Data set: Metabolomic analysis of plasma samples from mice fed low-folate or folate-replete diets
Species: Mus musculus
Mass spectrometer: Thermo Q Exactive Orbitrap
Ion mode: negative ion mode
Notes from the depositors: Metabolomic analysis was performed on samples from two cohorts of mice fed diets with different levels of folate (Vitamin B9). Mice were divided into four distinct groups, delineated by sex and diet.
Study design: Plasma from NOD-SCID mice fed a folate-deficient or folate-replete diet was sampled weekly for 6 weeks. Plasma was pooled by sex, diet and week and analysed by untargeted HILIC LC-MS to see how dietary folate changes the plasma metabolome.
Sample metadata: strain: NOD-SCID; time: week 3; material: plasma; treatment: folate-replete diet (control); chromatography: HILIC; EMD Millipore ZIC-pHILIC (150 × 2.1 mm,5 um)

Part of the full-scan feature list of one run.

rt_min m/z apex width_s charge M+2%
8.56 208.986 1.8e5 11 - -
8.56 217.049 1.6e5 13 - -
8.56 182.825 1.4e5 8 - -
8.56 232.083 1.0e5 8 - -
8.56 140.873 1.0e5 12 - -
8.56 376.867 9.4e4 8 - -
8.56 184.823 8.6e4 8 - -
8.56 290.007 7.5e4 13 - -
8.56 180.827 7.3e4 9 - -
8.56 346.163 7.1e4 27 - -
8.56 195.011 6.9e4 11 - -
8.56 210.983 6.1e4 13 - -
8.56 246.099 5.9e4 6 - -
8.56 256.879 5.6e4 11 - -
8.56 358.856 4.9e4 6 - -
8.56 264.758 4.0e4 6 - -
8.56 273.110 3.8e4 9 - -
8.56 265.922 3.8e4 5 - -
8.56 262.759 3.8e4 11 - -
8.56 294.994 3.6e4 9 - -
8.56 290.991 3.4e4 8 - -
8.58 136.878 2.9e5 12 - -
8.58 114.031 2.3e5 14 - -
8.58 193.014 1.8e5 11 - -
8.58 374.869 7.4e4 8 1 -
8.58 356.859 6.4e4 7 - -
8.58 417.181 6.2e4 9 - -
8.58 201.077 6.0e4 111 - -
8.58 292.005 5.9e4 11 - -
8.58 145.015 4.4e4 15 - -
8.58 158.034 3.8e4 12 - -
8.58 175.829 3.5e4 5 - -
8.58 260.759 3.2e4 13 - -
8.60 138.876 3.4e5 12 - -
8.60 268.902 2.1e5 9 - -
8.60 650.142 1.3e5 11 1 29
8.60 226.013 1.2e5 11 - -
8.60 262.094 1.1e5 7 - -
8.60 270.899 1.0e5 8 - -
8.60 335.903 9.9e4 8 - -
8.60 285.046 7.7e4 9 - -
8.60 152.872 7.3e4 13 - -
8.60 219.046 6.7e4 11 - -
8.60 994.905 5.9e4 11 - -
8.60 380.906 4.7e4 8 - -
8.60 329.153 4.6e4 7 - -
8.60 199.098 4.1e4 7 - -
8.60 196.834 4.1e4 5 - -
8.60 440.873 3.9e4 12 - -
8.60 336.960 3.8e4 11 - -
8.60 247.041 3.6e4 7 - -
8.60 228.010 3.5e4 6 - -
8.62 276.932 3.3e5 11 - -
8.62 257.925 1.8e5 11 - -
8.62 138.860 1.7e5 23 - -
8.62 329.923 1.6e5 11 - -
8.62 152.884 1.3e5 21 - -
8.62 304.017 1.2e5 20 - -
8.62 212.929 9.3e4 8 - -
8.62 266.804 9.1e4 16 - -
8.62 290.906 6.4e4 9 - -
8.62 277.932 4.8e4 9 - -
8.62 199.954 4.3e4 11 - -
8.62 301.084 4.2e4 9 - -
8.62 278.929 4.0e4 8 - -
8.62 135.895 3.6e4 13 - -
8.64 336.899 3.5e5 8 1 15
8.64 233.925 2.3e5 13 1 -
8.64 311.913 2.3e5 9 - -
8.64 234.922 1.4e5 13 - -
8.64 268.801 1.4e5 16 - -
8.64 150.887 1.3e5 20 - -
8.64 259.921 1.2e5 11 - -
8.64 366.887 8.0e4 9 - -
8.64 275.936 7.6e4 9 - -
8.64 320.093 7.1e4 12 - -
8.64 542.959 3.9e4 5 - -
8.64 174.955 3.8e4 9 - -
8.66 198.955 3.4e5 9 - -
8.66 287.912 2.6e5 11 1 43
8.66 364.890 1.6e5 12 - -
8.66 275.054 1.4e5 14 - -
8.66 292.892 1.4e5 12 - -
8.66 362.957 1.2e5 8 - -
8.66 364.955 1.2e5 8 - -
8.66 270.798 9.1e4 16 - -
8.66 71.014 8.5e4 7 - -
8.66 396.866 7.3e4 9 - -
8.66 172.073 6.2e4 13 - -
8.66 986.579 5.7e4 7 - -
8.66 262.784 5.0e4 7 - -
8.66 419.934 4.8e4 12 - -
8.66 269.015 4.6e4 6 - -
8.66 221.183 4.4e4 41 - -
8.66 162.843 4.1e4 12 - -
8.66 145.062 3.3e4 12 - -
8.66 311.903 3.3e4 8 - -
8.66 365.969 3.3e4 9 - -
8.67 198.089 2.5e5 9 - -
8.67 197.958 1.2e5 11 - -
8.67 463.985 9.2e4 8 - -
8.67 991.022 8.3e4 9 - -
8.67 361.975 7.6e4 19 - -
8.67 306.077 5.9e4 8 - -
8.67 133.887 5.5e4 7 - -
8.67 446.971 5.2e4 6 - -
8.67 284.775 4.8e4 11 - -
8.67 398.981 4.7e4 8 - -
8.67 159.845 4.7e4 13 - -
8.67 516.963 4.5e4 7 - -
8.67 386.008 4.1e4 5 - -
8.67 423.927 4.0e4 8 - -
8.69 438.985 3.4e5 9 1 -
8.69 146.867 3.1e5 13 - -
8.69 464.981 1.3e5 8 - -
8.69 396.985 1.1e5 12 - -
8.69 437.989 9.5e4 9 - -
8.69 387.005 8.8e4 7 - -
8.69 252.942 8.2e4 8 - -
8.69 363.972 8.1e4 19 - -
8.69 306.014 8.0e4 20 - -
8.69 323.001 7.2e4 7 - -
8.69 264.782 4.1e4 8 - -
8.69 479.889 3.3e4 11 - -
8.71 144.870 3.1e5 13 - -
8.71 96.922 1.9e5 15 - -
8.71 189.089 1.7e5 9 - -
8.71 265.020 1.6e5 10 - -
8.71 406.903 1.6e5 8 - -
8.71 290.089 1.5e5 10 - -
8.71 310.903 1.0e5 13 - -
8.71 986.914 8.3e4 7 - -
8.71 346.892 7.7e4 11 - -
8.71 236.078 7.3e4 9 - -
8.71 284.125 5.5e4 24 - -
8.73 130.051 3.9e5 10 - -
8.73 160.062 3.5e5 9 - -
8.73 285.115 2.0e5 9 - -
8.73 549.057 1.5e5 12 1 -
8.73 286.070 1.0e5 9 - -
8.73 990.800 1.0e5 18 - -
8.73 148.864 9.8e4 14 - -
8.73 134.884 6.6e4 9 - -
8.73 995.128 6.4e4 13 - -
8.73 264.023 5.5e4 6 - -
8.73 342.997 5.1e4 6 - -
8.73 294.012 4.8e4 7 - -
8.73 236.115 4.7e4 10 - -
8.73 469.087 4.2e4 7 - -
8.75 506.060 2.9e5 9 - -
8.75 275.000 1.7e5 37 - -
8.75 206.104 1.4e5 10 - -
8.75 157.051 1.2e5 23 - -
8.75 254.100 9.2e4 5 - -
8.75 548.060 8.4e4 13 - -
8.75 223.009 7.0e4 10 - -
8.75 173.082 4.9e4 27 - -
8.77 308.099 3.5e5 9 1 -
8.77 217.019 2.7e5 13 - -
8.77 217.021 2.6e5 13 - -
8.77 403.083 2.2e5 10 1 48
8.77 233.044 1.7e5 7 - -
8.77 88.004 1.3e5 15 - -
8.77 105.019 1.1e5 12 - -
8.77 276.997 8.1e4 17 - -
8.77 110.899 7.4e4 16 - -
8.77 402.087 7.2e4 10 - -
8.77 438.143 5.9e4 13 - -
8.77 197.069 4.3e4 13 - -
8.79 117.019 2.2e5 23 - -
8.79 129.056 1.4e5 72 - -
8.79 116.035 1.2e5 13 - -
8.79 142.051 1.2e5 16 - -
8.79 108.902 1.0e5 17 - -
8.79 217.115 8.6e4 13 - -
8.79 210.843 7.6e4 15 - -
8.79 216.948 7.3e4 13 - -
8.79 137.025 7.3e4 9 - -
8.79 241.029 6.8e4 12 - -
8.79 485.020 6.4e4 8 - -
8.79 187.042 4.6e4 13 - -
8.79 212.840 4.6e4 14 - -
8.79 158.083 3.4e4 16 - -
8.79 114.020 3.4e4 8 - -
8.79 135.945 3.3e4 9 - -
8.81 425.065 3.4e5 13 - -
8.81 260.980 2.8e5 9 - -
8.81 99.009 2.2e5 25 - -
8.81 176.826 1.6e5 8 - -
8.81 211.974 1.4e5 6 - -
8.81 216.810 9.7e4 8 - -
8.81 424.068 9.0e4 10 - -
8.81 157.087 8.6e4 34 - -
8.81 82.954 7.4e4 13 - -
8.81 468.154 6.6e4 17 - -
8.81 154.869 5.6e4 20 - -
8.81 282.252 5.5e4 69 - -
8.81 102.020 5.5e4 17 - -
8.81 113.061 4.0e4 60 - -
8.81 85.010 3.2e4 8 - -
